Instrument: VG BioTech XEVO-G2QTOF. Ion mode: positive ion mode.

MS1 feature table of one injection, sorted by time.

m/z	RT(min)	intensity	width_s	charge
626.650	11.84	1.3e2	2	-
391.276	11.84	1.3e2	7	-
369.189	11.84	1.2e2	6	-
251.187	11.85	3.5e2	6	-
182.189	11.85	2.6e2	8	-
240.160	11.85	2.4e2	21	-
352.201	11.85	1.6e2	6	-
813.482	11.85	1.6e2	4	-
354.411	11.85	3.8e2	8	-
142.097	11.85	2.2e2	6	-
111.021	11.85	1.8e2	9	-
722.484	11.85	1.7e2	5	-
369.205	11.85	1.3e2	5	-
132.137	11.85	1.3e2	6	-
273.164	11.85	1.2e2	6	-
142.120	11.88	2.9e2	5	-
433.331	11.88	2.3e2	7	-
565.147	11.88	1.3e2	4	-
569.349	11.88	1.2e2	5	-
189.961	11.89	2.0e2	9	-
290.141	11.89	1.2e2	7	-
104.109	11.90	3.0e2	8	-
353.212	11.90	1.9e2	7	-
391.284	11.90	1.8e2	8	-
333.163	11.90	1.6e2	5	-
471.291	11.90	1.2e2	7	-
379.154	11.90	1.2e2	8	-
236.143	11.91	4.0e2	8	-
79.021	11.91	2.6e2	3	-
365.173	11.91	2.6e2	6	-
228.196	11.91	2.3e2	3	-
355.411	11.91	2.0e2	4	-
279.099	11.91	1.9e2	5	-
284.329	11.92	2.3e2	14	-
429.236	11.92	2.3e2	11	-
136.022	11.92	2.2e2	6	-
721.480	11.92	1.7e2	13	-
273.109	11.92	1.3e2	11	-
351.194	11.93	3.8e2	16	-
234.964	11.93	2.9e2	7	-
352.194	11.93	1.7e2	6	-
365.178	11.94	2.2e2	3	-
501.352	11.94	2.1e2	3	-
399.185	11.94	1.8e2	3	-
102.090	11.94	1.6e2	16	-
337.208	11.94	1.5e2	3	-
375.223	11.94	1.2e2	4	-
897.581	11.94	1.2e2	7	-
969.657	11.95	3.3e2	7	1
121.063	11.95	2.4e2	6	-
399.202	11.95	1.4e2	8	-
235.179	11.96	2.8e2	8	-
187.126	11.96	2.3e2	18	-
347.188	11.96	1.8e2	5	-
970.646	11.96	1.6e2	8	-
229.139	11.96	1.6e2	7	-
106.904	11.96	1.2e2	9	-
86.081	11.97	1.5e2	7	-
731.137	11.97	1.3e2	7	-
926.628	11.98	3.2e2	8	-
129.065	11.98	1.7e2	17	-
184.985	11.98	1.4e2	7	-
928.613	11.98	1.2e2	4	-
839.563	11.99	2.8e2	7	-
326.376	11.99	2.1e2	4	-
142.120	11.99	1.9e2	5	-
970.623	11.99	1.3e2	6	-
565.161	11.99	1.3e2	5	-
149.023	12.02	1.7e2	18	-
281.247	12.02	1.3e2	9	-
772.603	12.03	2.5e2	4	-
277.105	12.03	2.1e2	4	-
926.611	12.03	2.1e2	9	1
728.583	12.03	2.1e2	4	1
504.311	12.03	1.7e2	7	-
641.553	12.03	1.2e2	4	-
617.426	12.04	4.2e2	5	-
338.345	12.04	3.8e2	2	-
684.569	12.04	2.9e2	5	-
189.960	12.04	2.5e2	8	-
751.529	12.04	1.9e2	6	-
231.102	12.04	1.7e2	7	-
860.668	12.04	1.5e2	6	-
236.142	12.05	3.8e2	11	-
926.645	12.05	3.1e2	8	-
684.546	12.05	2.9e2	5	-
661.490	12.05	2.8e2	5	-
339.347	12.05	2.4e2	3	-
573.430	12.05	1.7e2	5	-
337.212	12.05	1.5e2	6	-
336.053	12.05	1.4e2	6	-
633.437	12.05	1.4e2	3	-
662.460	12.06	4.2e2	3	1
552.489	12.06	2.5e2	6	-
640.550	12.06	2.4e2	4	-
574.420	12.06	2.1e2	3	-
816.650	12.06	1.7e2	6	-
795.564	12.06	1.4e2	7	-
88.076	12.06	1.2e2	11	-
207.156	12.06	3.7e2	6	-
112.085	12.06	2.5e2	2	-
817.641	12.06	2.3e2	3	-
367.194	12.06	2.2e2	4	-
158.153	12.06	1.6e2	12	-
102.074	12.06	1.6e2	21	-
853.552	12.06	1.4e2	13	-
106.902	12.06	1.3e2	4	-
485.362	12.07	3.9e2	3	-
441.335	12.07	3.8e2	8	-
170.096	12.07	3.0e2	15	-
363.155	12.07	2.8e2	7	-
772.623	12.07	2.3e2	2	-
795.553	12.07	1.8e2	3	-
839.599	12.07	1.7e2	4	-
191.965	12.07	1.4e2	5	-
290.145	12.07	1.2e2	7	-
397.165	12.07	1.2e2	8	-
552.471	12.08	2.1e2	7	-
926.662	12.08	1.3e2	4	-
596.507	12.09	3.8e2	5	1
552.481	12.09	2.2e2	4	-
574.411	12.09	1.7e2	6	-
381.161	12.09	1.6e2	5	-
254.152	12.10	4.0e2	16	-
338.340	12.10	2.5e2	11	-
640.534	12.10	2.3e2	8	-
128.106	12.10	2.0e2	5	-
191.959	12.10	1.8e2	8	-
413.182	12.10	1.3e2	3	-
235.134	12.10	1.2e2	3	-
415.179	12.10	2.1e2	2	-
103.131	12.10	1.9e2	3	-
882.577	12.10	1.7e2	3	-
839.573	12.10	1.6e2	1	-
353.200	12.10	1.4e2	7	-
379.153	12.11	2.5e2	2	-
279.093	12.11	2.2e2	15	-
838.597	12.12	1.7e2	5	-
369.204	12.12	1.5e2	3	-
236.151	12.12	1.4e2	4	-
224.165	12.12	1.2e2	8	-
335.195	12.13	3.3e2	3	-
191.963	12.13	1.4e2	4	-
442.332	12.13	1.3e2	5	-
231.107	12.13	1.3e2	6	-
279.229	12.13	1.2e2	13	-
837.560	12.14	3.2e2	4	-
111.091	12.14	2.3e2	15	-
142.123	12.14	2.3e2	9	-
428.375	12.14	2.3e2	4	-
240.156	12.14	1.6e2	5	-
236.964	12.17	3.3e2	12	-
121.066	12.17	1.8e2	10	-
284.328	12.18	2.2e2	5	-
399.193	12.18	2.1e2	8	-
79.023	12.18	2.1e2	4	-
472.440	12.18	1.9e2	5	-
626.663	12.18	1.3e2	8	-
565.147	12.18	2.1e2	13	-
112.088	12.18	1.5e2	10	-
151.091	12.18	1.4e2	5	-
365.166	12.19	2.8e2	14	-
350.181	12.19	1.7e2	6	-
275.129	12.19	1.7e2	4	-
705.500	12.19	1.7e2	2	-
289.129	12.20	1.5e2	6	-
88.076	12.21	1.3e2	3	-
353.207	12.22	2.6e2	11	-
413.170	12.22	1.7e2	15	-
331.152	12.22	1.3e2	8	-
139.915	12.23	1.5e2	7	-
598.622	12.23	1.2e2	3	-
381.172	12.23	2.2e2	4	-
347.178	12.23	1.3e2	4	-
233.078	12.24	2.7e2	17	-
207.157	12.24	2.1e2	7	-
229.139	12.24	1.4e2	5	-
122.922	12.24	1.4e2	4	-
545.377	12.24	1.3e2	4	-
321.134	12.26	1.4e2	4	-
367.188	12.27	4.0e2	17	-
399.198	12.27	1.7e2	5	-
191.961	12.27	1.3e2	7	-
187.125	12.30	3.3e2	3	-
335.193	12.30	3.0e2	8	-
337.216	12.30	2.7e2	4	-
375.213	12.30	1.8e2	6	-
275.132	12.30	1.6e2	4	-
170.097	12.31	2.1e2	5	-
383.183	12.31	1.4e2	6	-
368.185	12.31	1.2e2	5	-
129.070	12.32	1.8e2	3	-
112.088	12.32	1.7e2	3	-
349.170	12.33	3.6e2	8	-
111.090	12.33	2.2e2	8	-
136.020	12.33	1.6e2	6	-
124.084	12.33	3.6e2	4	-
347.182	12.33	2.6e2	5	-
353.210	12.33	2.5e2	8	-
338.343	12.33	2.0e2	6	-
336.048	12.33	1.3e2	5	-
189.962	12.34	2.5e2	3	-
355.414	12.34	2.1e2	4	-
295.229	12.34	1.9e2	3	-
379.157	12.34	1.6e2	5	-
284.339	12.35	1.4e2	3	-
399.193	12.36	2.5e2	4	-
337.204	12.36	2.0e2	6	-
142.099	12.36	1.8e2	17	-
351.193	12.37	4.2e2	5	-
141.140	12.37	1.6e2	3	-
234.975	12.37	1.4e2	3	-
809.545	12.37	1.2e2	9	-
231.098	12.38	2.9e2	8	-
317.134	12.38	1.4e2	7	-
385.198	12.38	1.3e2	5	-
235.177	12.38	2.2e2	2	-
170.098	12.38	1.9e2	3	-
172.153	12.38	1.2e2	4	-
335.199	12.39	3.8e2	9	1
207.160	12.40	2.2e2	4	-
525.227	12.40	1.5e2	3	-
139.918	12.40	1.2e2	4	-
224.164	12.41	1.8e2	2	-
369.200	12.41	1.5e2	6	-
277.104	12.41	1.3e2	2	-
273.166	12.41	2.8e2	5	-
104.109	12.41	2.7e2	6	-
565.151	12.41	2.0e2	5	-
102.075	12.42	2.4e2	3	-
326.380	12.42	2.0e2	6	-
793.541	12.42	1.7e2	4	-
86.080	12.42	1.5e2	18	-
367.202	12.42	1.3e2	6	-
191.957	12.45	2.8e2	5	-
136.020	12.45	1.4e2	13	-
284.331	12.46	3.0e2	5	-
79.021	12.46	2.2e2	17	-
399.196	12.46	1.9e2	6	-
116.105	12.46	1.4e2	16	-
125.083	12.46	1.3e2	5	-
246.117	12.47	2.0e2	5	-
353.218	12.47	1.8e2	10	-
537.168	12.48	2.4e2	3	-
347.186	12.48	2.1e2	6	-
413.170	12.48	1.8e2	5	-
279.101	12.48	1.8e2	5	-
247.116	12.48	1.6e2	4	-
182.190	12.48	4.2e2	2	-
229.141	12.48	1.9e2	10	-
569.359	12.49	2.3e2	5	-
349.186	12.49	2.2e2	5	-
351.202	12.49	2.0e2	6	-
275.122	12.49	2.0e2	6	-
141.136	12.49	1.6e2	4	-
326.375	12.49	1.4e2	7	-
557.111	12.50	2.7e2	5	-
721.482	12.50	1.5e2	8	-
149.022	12.50	1.5e2	2	-
100.112	12.50	1.5e2	3	-
108.904	12.50	1.4e2	4	-
536.156	12.51	3.8e2	7	-
351.192	12.51	3.7e2	8	-
559.097	12.51	3.4e2	2	1
121.063	12.51	2.1e2	3	-
379.153	12.51	1.6e2	7	-
385.197	12.51	1.5e2	8	-
334.049	12.51	1.3e2	5	-
536.174	12.51	3.6e2	8	-
391.283	12.51	2.3e2	13	-
355.418	12.51	1.2e2	6	-
363.157	12.52	4.0e2	4	-
207.159	12.52	3.1e2	6	-
242.281	12.52	2.7e2	13	-
189.959	12.52	2.5e2	6	-
375.210	12.52	1.9e2	9	-
151.097	12.52	1.5e2	18	-
633.427	12.52	1.4e2	4	-
275.127	12.52	1.3e2	7	-
897.591	12.52	1.2e2	3	-
558.105	12.53	2.9e2	3	-
279.096	12.53	2.5e2	3	-
537.164	12.53	1.9e2	8	-
340.351	12.53	1.5e2	5	-
231.100	12.54	2.5e2	10	-
142.122	12.54	2.3e2	6	-
383.187	12.55	1.9e2	9	-
136.025	12.55	1.3e2	9	-
287.128	12.55	1.2e2	6	-
365.169	12.55	3.1e2	9	-
538.162	12.55	1.6e2	7	-
103.956	12.55	1.6e2	5	-
122.924	12.55	1.5e2	7	-
558.086	12.55	1.5e2	6	-
391.294	12.55	1.4e2	6	-
536.167	12.56	3.1e2	5	-
350.179	12.56	1.2e2	9	-
130.124	12.59	1.7e2	7	-
246.123	12.59	1.7e2	6	-
129.067	12.59	1.3e2	11	-
333.171	12.59	1.2e2	4	-
353.206	12.60	2.7e2	9	-
207.156	12.60	2.4e2	2	-
240.161	12.60	2.3e2	9	-
519.295	12.60	1.8e2	4	-
121.065	12.60	1.3e2	5	-
86.080	12.60	1.2e2	11	-
111.092	12.61	3.3e2	5	-
517.296	12.61	2.1e2	6	-
103.953	12.61	1.8e2	5	-
235.175	12.61	1.8e2	4	-
235.186	12.61	1.3e2	7	-
363.169	12.62	1.9e2	5	-
187.126	12.62	1.6e2	11	-
234.965	12.63	4.2e2	11	-
335.198	12.63	3.7e2	7	-
365.175	12.63	2.6e2	4	-
275.122	12.63	2.2e2	3	-
224.165	12.63	1.9e2	12	-
105.954	12.63	1.4e2	7	-
116.108	12.63	1.3e2	9	-
365.161	12.64	2.2e2	4	-
381.167	12.64	2.0e2	5	-
375.220	12.64	1.3e2	3	-
112.087	12.65	3.4e2	5	-
273.169	12.65	2.4e2	5	-
251.185	12.65	2.2e2	11	-
113.106	12.65	2.0e2	5	-
170.092	12.65	1.6e2	2	-
187.130	12.65	1.5e2	3	-
349.185	12.66	4.1e2	2	-
129.064	12.66	1.8e2	3	-
202.184	12.66	1.3e2	12	-
97.074	12.66	1.2e2	6	-
347.185	12.67	2.0e2	8	-
363.162	12.68	2.4e2	5	-
60.044	12.68	1.5e2	10	-
255.153	12.68	1.4e2	6	-
111.090	12.68	2.9e2	5	-
141.139	12.68	2.2e2	5	-
102.090	12.68	1.8e2	2	-
251.182	12.69	2.4e2	6	-
279.091	12.69	1.9e2	3	-
721.499	12.69	1.5e2	7	-
677.468	12.69	1.4e2	4	-
336.199	12.69	1.3e2	8	-
128.107	12.70	2.5e2	6	-
391.291	12.70	1.5e2	3	-
246.122	12.70	1.5e2	6	-
236.148	12.71	2.7e2	6	-
121.064	12.71	1.8e2	6	-
349.176	12.74	3.4e2	6	-
233.078	12.74	2.9e2	6	-
429.237	12.74	2.2e2	4	-
338.343	12.74	2.0e2	5	-
351.198	12.75	3.2e2	8	-
275.128	12.75	3.1e2	4	-
375.215	12.75	1.2e2	6	-
88.078	12.75	1.9e2	3	-
367.196	12.76	1.8e2	6	-
231.102	12.76	1.2e2	5	-
183.967	12.78	2.5e2	8	-
132.140	12.78	2.2e2	4	-
98.960	12.80	3.9e2	3	-
99.967	12.80	3.4e2	3	-
89.006	12.80	3.1e2	4	-
180.006	12.82	4.0e2	4	-
102.033	12.82	3.9e2	5	-
99.512	12.82	3.9e2	4	-
258.913	12.82	2.7e2	4	-
138.982	12.82	1.9e2	5	-
100.511	12.82	1.9e2	5	-
183.989	12.82	1.5e2	6	-
132.035	12.83	1.9e2	3	-
108.024	12.83	1.3e2	4	-
341.905	12.87	2.5e2	7	-
143.040	12.88	2.9e2	13	-
151.979	12.88	2.5e2	4	-
196.996	12.88	2.5e2	7	-
130.492	12.88	1.5e2	5	-
102.013	12.89	2.7e2	5	-
181.973	12.89	2.5e2	5	-
193.003	12.90	2.1e2	2	-
200.969	12.90	1.4e2	5	-
127.970	12.90	1.9e2	19	-
168.997	12.90	1.8e2	3	-
153.956	12.90	1.2e2	12	-
166.983	12.91	2.7e2	5	-
124.956	12.91	1.8e2	5	-
258.896	12.91	1.6e2	2	-
130.007	12.91	3.2e2	2	-
125.963	12.91	2.3e2	5	-
214.895	12.91	1.5e2	3	-
237.916	12.91	1.2e2	3	-
199.980	12.91	3.8e2	2	-
341.810	12.91	2.9e2	1	1
259.916	12.91	1.9e2	2	-
249.912	12.92	3.6e2	3	-
280.914	12.92	1.8e2	4	-
356.829	12.92	1.4e2	2	-
